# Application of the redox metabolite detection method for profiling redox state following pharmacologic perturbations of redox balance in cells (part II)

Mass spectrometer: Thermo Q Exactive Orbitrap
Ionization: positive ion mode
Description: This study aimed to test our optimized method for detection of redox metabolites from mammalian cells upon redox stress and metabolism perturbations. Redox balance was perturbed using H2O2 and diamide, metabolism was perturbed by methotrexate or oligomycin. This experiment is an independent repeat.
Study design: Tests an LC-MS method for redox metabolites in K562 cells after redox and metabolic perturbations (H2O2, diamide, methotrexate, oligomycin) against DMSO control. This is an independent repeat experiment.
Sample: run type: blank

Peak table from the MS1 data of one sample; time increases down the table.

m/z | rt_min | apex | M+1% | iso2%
561.473 | 6.88 | 4.4e4 | - | -
91.054 | 6.88 | 4.4e4 | - | -
204.087 | 6.88 | 3.8e4 | - | -
312.228 | 6.88 | 3.4e4 | - | -
137.107 | 6.88 | 2.7e4 | - | -
308.279 | 6.88 | 2.1e4 | - | -
195.138 | 6.92 | 4.1e4 | - | -
262.143 | 6.92 | 3.8e4 | - | -
140.126 | 6.92 | 3.7e4 | - | -
336.105 | 6.92 | 3.4e4 | - | -
309.227 | 6.92 | 2.7e4 | - | -
304.175 | 6.95 | 4.1e4 | - | -
326.146 | 6.95 | 4.0e4 | - | -
136.112 | 6.95 | 3.9e4 | - | -
352.321 | 6.95 | 3.8e4 | - | -
145.986 | 6.95 | 3.8e4 | - | -
251.070 | 6.95 | 3.7e4 | - | -
140.971 | 6.95 | 3.5e4 | - | -
206.089 | 6.95 | 3.2e4 | - | -
624.235 | 6.95 | 2.9e4 | - | -
312.253 | 6.95 | 2.6e4 | - | -
157.122 | 6.99 | 4.5e4 | - | -
492.454 | 6.99 | 4.2e4 | - | -
198.124 | 6.99 | 4.1e4 | - | -
546.400 | 6.99 | 3.9e4 | - | -
663.453 | 6.99 | 3.6e4 | - | -
270.148 | 6.99 | 3.6e4 | - | -
473.103 | 6.99 | 3.6e4 | - | -
153.993 | 6.99 | 3.6e4 | - | -
198.185 | 6.99 | 3.5e4 | - | -
143.154 | 6.99 | 3.4e4 | - | -
226.107 | 6.99 | 3.0e4 | - | -
432.280 | 6.99 | 2.7e4 | - | -
330.263 | 6.99 | 2.7e4 | - | -
308.206 | 6.99 | 2.4e4 | - | -
373.069 | 7.03 | 4.1e4 | - | -
171.101 | 7.03 | 4.1e4 | - | -
278.269 | 7.03 | 4.0e4 | - | -
277.180 | 7.03 | 4.0e4 | - | -
176.989 | 7.03 | 4.0e4 | - | -
